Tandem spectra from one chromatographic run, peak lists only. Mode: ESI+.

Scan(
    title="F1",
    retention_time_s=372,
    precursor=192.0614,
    peaks={68.983: 41, 82.014: 65, 86.993: 68, 100.024: 151, 105.003: 60, 110.009: 100, 118.035: 61, 128.019: 1000, 146.030: 342, 151.035: 72}
)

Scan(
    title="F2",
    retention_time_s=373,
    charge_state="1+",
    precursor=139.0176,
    peaks={56.965: 1000, 57.045: 55, 81.045: 100, 96.081: 48, 97.076: 40, 97.992: 61, 98.071: 479, 116.972: 66, 122.071: 140, 122.096: 41}
)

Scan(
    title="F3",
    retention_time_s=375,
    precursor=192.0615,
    peaks={68.983: 36, 82.014: 68, 86.993: 65, 100.024: 155, 105.003: 63, 110.009: 96, 118.035: 62, 128.019: 1000, 146.030: 315, 151.035: 72}
)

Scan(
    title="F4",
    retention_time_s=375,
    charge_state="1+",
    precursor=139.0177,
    peaks={56.965: 1000, 57.045: 81, 81.045: 137, 96.081: 50, 97.991: 53, 98.071: 622, 116.972: 83, 121.039: 56, 122.071: 158, 122.096: 45}
)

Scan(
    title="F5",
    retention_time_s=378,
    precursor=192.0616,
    peaks={68.983: 46, 82.014: 66, 86.993: 70, 100.024: 153, 105.003: 73, 110.009: 104, 118.035: 64, 128.019: 1000, 146.030: 336, 151.035: 81}
)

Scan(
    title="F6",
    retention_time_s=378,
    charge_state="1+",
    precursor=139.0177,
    peaks={56.965: 1000, 57.045: 59, 70.066: 40, 81.045: 117, 97.076: 65, 97.991: 47, 98.071: 490, 116.972: 79, 121.039: 59, 122.071: 121}
)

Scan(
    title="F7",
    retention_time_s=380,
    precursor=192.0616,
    peaks={68.983: 46, 82.014: 64, 86.993: 69, 100.024: 157, 105.003: 73, 110.009: 104, 118.035: 61, 128.019: 1000, 146.030: 320, 151.035: 71}
)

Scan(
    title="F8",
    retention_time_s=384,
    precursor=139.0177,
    peaks={56.965: 1000, 57.045: 110, 81.045: 131, 96.081: 62, 97.076: 67, 97.991: 70, 98.071: 734, 116.972: 126, 121.040: 75, 122.071: 224}
)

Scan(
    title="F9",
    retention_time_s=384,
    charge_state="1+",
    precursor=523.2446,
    peaks={60.888: 48, 70.982: 66, 110.928: 69, 184.073: 64, 511.479: 73, 523.246: 1000}
)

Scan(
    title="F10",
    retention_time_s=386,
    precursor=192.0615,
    peaks={68.983: 39, 82.014: 72, 86.993: 68, 100.024: 158, 105.003: 71, 110.009: 104, 118.035: 61, 128.019: 1000, 146.030: 327, 151.035: 67}
)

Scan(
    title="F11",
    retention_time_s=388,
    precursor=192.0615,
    peaks={68.983: 44, 82.014: 65, 86.993: 74, 100.024: 147, 105.003: 64, 110.009: 96, 118.035: 58, 128.019: 1000, 146.030: 326, 151.035: 59}
)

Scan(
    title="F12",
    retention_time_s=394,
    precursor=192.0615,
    peaks={68.983: 50, 82.014: 70, 86.993: 75, 100.024: 156, 105.003: 63, 110.009: 103, 118.035: 63, 128.019: 1000, 146.030: 342, 151.035: 77}
)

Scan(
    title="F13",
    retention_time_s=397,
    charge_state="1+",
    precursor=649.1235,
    peaks={56.024: 45, 85.018: 43, 264.268: 136, 325.237: 54, 364.452: 63, 649.123: 1000}
)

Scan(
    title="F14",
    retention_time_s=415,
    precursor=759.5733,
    peaks={60.082: 40, 86.097: 167, 125.000: 90, 184.073: 1000}
)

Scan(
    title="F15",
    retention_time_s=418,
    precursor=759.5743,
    peaks={60.082: 35, 86.097: 166, 125.000: 83, 184.074: 1000}
)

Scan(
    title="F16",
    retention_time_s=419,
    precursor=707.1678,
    peaks={60.082: 34, 73.047: 33, 86.097: 165, 91.058: 61, 125.000: 92, 184.074: 1000, 185.077: 101, 707.170: 625}
)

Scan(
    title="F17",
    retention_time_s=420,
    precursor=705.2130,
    peaks={73.048: 220, 86.097: 143, 91.058: 422, 167.055: 100, 184.073: 1000, 225.043: 94, 285.009: 104, 287.007: 93, 300.061: 95, 301.060: 93}
)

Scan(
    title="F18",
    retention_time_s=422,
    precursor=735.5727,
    peaks={86.097: 177, 125.000: 105, 184.074: 1000, 185.077: 144, 735.572: 195}
)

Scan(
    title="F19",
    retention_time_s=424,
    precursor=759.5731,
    peaks={60.082: 35, 86.097: 169, 125.000: 87, 184.073: 1000}
)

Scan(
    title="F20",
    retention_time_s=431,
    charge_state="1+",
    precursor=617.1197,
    peaks={91.058: 77, 226.043: 69, 227.040: 100, 299.057: 78, 300.063: 82, 301.058: 208, 302.060: 151, 303.057: 97, 358.067: 93, 617.119: 1000}
)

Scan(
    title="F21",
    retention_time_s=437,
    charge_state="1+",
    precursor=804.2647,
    peaks={86.097: 215, 125.000: 133, 142.097: 44, 167.055: 54, 184.074: 1000, 267.789: 46, 299.064: 77, 371.102: 72, 713.084: 46, 804.271: 62}
)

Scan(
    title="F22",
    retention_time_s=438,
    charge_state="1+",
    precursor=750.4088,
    peaks={87.092: 472, 184.074: 55, 487.185: 31, 693.350: 123, 709.381: 1000, 710.383: 164, 750.408: 38}
)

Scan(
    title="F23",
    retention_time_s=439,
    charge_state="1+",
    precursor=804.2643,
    peaks={86.097: 215, 101.918: 59, 125.000: 84, 125.108: 60, 140.118: 99, 142.135: 99, 184.073: 1000, 320.264: 61, 400.165: 65, 549.254: 60}
)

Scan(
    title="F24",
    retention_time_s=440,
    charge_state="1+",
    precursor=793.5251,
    peaks={85.077: 1000, 131.082: 278, 165.008: 52, 184.074: 77, 709.382: 84, 711.380: 52}
)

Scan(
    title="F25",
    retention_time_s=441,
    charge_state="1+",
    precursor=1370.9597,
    peaks={327.079: 201, 383.141: 489, 439.204: 683, 495.266: 1000, 551.329: 724, 607.391: 432, 663.454: 668, 664.457: 135, 708.512: 927, 709.515: 169}
)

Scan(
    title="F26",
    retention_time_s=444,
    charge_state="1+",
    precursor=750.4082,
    peaks={70.066: 37, 87.092: 1000, 88.096: 56, 184.074: 46, 471.150: 39, 693.351: 110, 709.382: 943, 710.385: 139}
)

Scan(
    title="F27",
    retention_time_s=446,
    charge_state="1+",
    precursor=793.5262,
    peaks={85.077: 1000, 131.082: 302, 165.009: 40, 184.074: 136, 651.863: 31, 709.379: 70, 711.385: 53}
)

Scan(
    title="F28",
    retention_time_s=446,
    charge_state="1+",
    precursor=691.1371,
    peaks={73.048: 317, 91.058: 590, 287.007: 228, 301.059: 304, 302.060: 178, 357.068: 294, 358.069: 264, 373.100: 186, 374.101: 188, 691.138: 1000}
)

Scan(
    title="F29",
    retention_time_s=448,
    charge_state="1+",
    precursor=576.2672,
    peaks={87.092: 259, 269.130: 32, 331.052: 90, 503.179: 56, 519.209: 240, 535.240: 1000, 536.244: 95, 576.269: 32}
)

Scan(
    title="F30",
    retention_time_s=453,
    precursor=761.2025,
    peaks={73.047: 94, 86.097: 182, 91.058: 144, 125.000: 85, 184.074: 1000, 225.043: 51, 285.010: 75, 299.061: 72, 355.070: 56, 371.102: 55}
)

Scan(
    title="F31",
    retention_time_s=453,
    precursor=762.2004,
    peaks={73.048: 143, 86.097: 190, 91.058: 326, 125.000: 106, 184.074: 1000, 185.077: 182, 285.010: 117, 299.062: 108, 355.070: 137, 371.102: 116}
)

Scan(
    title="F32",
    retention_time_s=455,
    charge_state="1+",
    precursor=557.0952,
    peaks={50.050: 44, 78.986: 59, 89.060: 412, 133.086: 244, 149.915: 61, 346.747: 70, 371.230: 172, 557.095: 1000}
)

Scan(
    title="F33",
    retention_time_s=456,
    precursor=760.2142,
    peaks={73.047: 68, 86.097: 168, 91.058: 111, 125.000: 76, 167.055: 53, 184.074: 1000, 225.043: 41, 299.062: 96, 355.071: 45, 371.101: 38}
)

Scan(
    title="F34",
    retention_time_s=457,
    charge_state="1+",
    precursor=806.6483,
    peaks={86.097: 191, 125.000: 83, 184.074: 900, 806.657: 1000}
)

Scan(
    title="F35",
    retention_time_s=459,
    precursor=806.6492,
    peaks={60.081: 36, 86.097: 181, 125.000: 82, 184.074: 1000}
)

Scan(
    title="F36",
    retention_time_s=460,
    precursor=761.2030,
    peaks={73.047: 55, 86.097: 176, 91.058: 98, 125.000: 100, 184.074: 1000, 185.077: 59, 225.043: 52, 285.009: 49, 299.062: 72, 355.071: 46}
)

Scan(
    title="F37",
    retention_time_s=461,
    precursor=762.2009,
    peaks={73.047: 319, 86.097: 192, 91.058: 597, 184.074: 1000, 225.043: 263, 285.009: 248, 299.062: 305, 300.063: 172, 355.070: 193, 371.102: 173}
)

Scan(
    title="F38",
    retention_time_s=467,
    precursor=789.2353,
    peaks={60.082: 31, 86.097: 168, 91.058: 46, 125.000: 88, 126.103: 40, 184.074: 1000, 185.077: 64, 299.063: 37}
)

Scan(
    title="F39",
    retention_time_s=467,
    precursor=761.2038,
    peaks={73.048: 176, 86.097: 170, 91.058: 344, 184.074: 1000, 225.043: 158, 285.010: 170, 299.062: 211, 355.071: 176, 371.102: 175, 372.103: 134}
)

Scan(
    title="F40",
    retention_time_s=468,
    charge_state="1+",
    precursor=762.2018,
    peaks={73.048: 339, 91.058: 621, 184.074: 1000, 225.043: 227, 285.010: 246, 299.062: 348, 355.071: 269, 371.102: 281, 372.103: 214, 373.101: 205}
)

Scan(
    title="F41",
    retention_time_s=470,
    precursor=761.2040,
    peaks={73.048: 53, 86.097: 168, 91.058: 97, 125.000: 78, 184.074: 1000, 185.077: 50, 285.011: 53, 299.062: 59, 355.071: 52, 371.102: 56}
)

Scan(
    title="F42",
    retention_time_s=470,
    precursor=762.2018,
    peaks={73.048: 102, 86.097: 158, 91.058: 185, 125.000: 87, 184.074: 1000, 185.077: 130, 299.061: 89, 355.071: 74, 356.071: 61, 371.102: 63}
)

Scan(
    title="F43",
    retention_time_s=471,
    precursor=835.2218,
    peaks={73.048: 260, 86.097: 199, 91.058: 587, 184.074: 1000, 225.044: 262, 285.011: 219, 299.062: 362, 355.070: 280, 356.072: 180, 371.104: 257}
)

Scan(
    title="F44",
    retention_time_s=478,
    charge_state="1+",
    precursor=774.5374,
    peaks={86.097: 30, 111.092: 366, 112.087: 1000, 113.107: 42, 184.074: 167}
)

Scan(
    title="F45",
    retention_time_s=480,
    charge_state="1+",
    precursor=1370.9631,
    peaks={327.079: 184, 383.142: 422, 439.205: 616, 495.267: 1000, 496.269: 134, 551.330: 723, 607.393: 456, 663.456: 688, 708.514: 947, 709.518: 156}
)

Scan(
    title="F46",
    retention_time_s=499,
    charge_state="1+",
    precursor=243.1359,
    peaks={134.072: 59, 136.087: 97, 148.087: 89, 161.083: 1000, 175.099: 67, 179.093: 132, 185.085: 59, 202.109: 862, 220.120: 326, 243.137: 422}
)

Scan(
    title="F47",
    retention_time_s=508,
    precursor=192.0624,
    peaks={68.983: 42, 82.014: 66, 86.993: 68, 100.025: 160, 105.004: 75, 110.009: 105, 118.035: 63, 128.020: 1000, 146.030: 333, 151.036: 57}
)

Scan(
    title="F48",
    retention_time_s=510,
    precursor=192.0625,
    peaks={68.983: 38, 82.014: 61, 86.993: 72, 100.025: 160, 105.004: 73, 110.009: 89, 118.035: 66, 128.020: 1000, 146.030: 343, 151.037: 45}
)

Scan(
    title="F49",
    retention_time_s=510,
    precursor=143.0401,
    peaks={56.966: 123, 70.013: 186, 79.019: 1000, 84.960: 35, 88.024: 362, 120.024: 72}
)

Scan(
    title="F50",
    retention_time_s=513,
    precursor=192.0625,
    peaks={68.983: 46, 82.014: 62, 86.993: 63, 100.025: 166, 105.004: 65, 110.009: 100, 118.035: 59, 128.020: 1000, 146.030: 333, 151.036: 40}
)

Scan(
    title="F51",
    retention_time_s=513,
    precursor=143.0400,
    peaks={56.966: 125, 70.013: 158, 79.019: 1000, 84.960: 140, 88.024: 470, 97.008: 34, 120.024: 152}
)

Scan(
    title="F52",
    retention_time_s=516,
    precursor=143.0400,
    peaks={56.966: 138, 70.013: 161, 79.019: 1000, 84.960: 442, 88.024: 510, 97.008: 59, 102.971: 72, 120.024: 293}
)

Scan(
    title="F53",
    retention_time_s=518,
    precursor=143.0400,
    peaks={56.966: 144, 70.013: 130, 79.019: 1000, 84.960: 938, 88.024: 679, 97.008: 92, 97.029: 34, 102.971: 171, 120.024: 430, 120.981: 52}
)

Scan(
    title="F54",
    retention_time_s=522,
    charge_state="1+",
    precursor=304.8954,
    peaks={90.977: 594, 197.892: 173, 215.902: 87, 236.908: 87, 253.881: 440, 263.905: 1000, 276.898: 83, 281.875: 100, 281.916: 192, 286.932: 212}
)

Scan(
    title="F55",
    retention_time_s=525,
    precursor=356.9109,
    peaks={56.998: 52, 65.932: 49, 76.922: 43, 90.977: 1000, 220.935: 343, 288.923: 570, 338.870: 88}
)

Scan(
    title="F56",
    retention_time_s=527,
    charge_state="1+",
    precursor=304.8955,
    peaks={90.977: 646, 197.891: 106, 226.894: 93, 253.882: 284, 263.905: 1000, 264.907: 67, 276.899: 79, 281.880: 74, 281.916: 191, 286.934: 240}
)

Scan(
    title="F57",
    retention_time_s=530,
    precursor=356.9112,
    peaks={51.944: 33, 83.071: 45, 90.977: 1000, 111.008: 41, 220.936: 428, 229.062: 58, 234.862: 52, 288.923: 505, 315.885: 76}
)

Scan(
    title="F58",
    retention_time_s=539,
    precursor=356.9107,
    peaks={66.971: 53, 69.963: 40, 90.977: 1000, 112.120: 42, 220.935: 427, 288.923: 577, 310.910: 50}
)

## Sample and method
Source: Homo sapiens
Method: positive mode LC-MS, Q Exactive
Material: cancer cell extract
Treatment: sham control
Project: Identification of a high-order synergistic combination of repurposed drugs to treat sunitinib-resistant renal cell carcinoma
Keywords: cancer cells
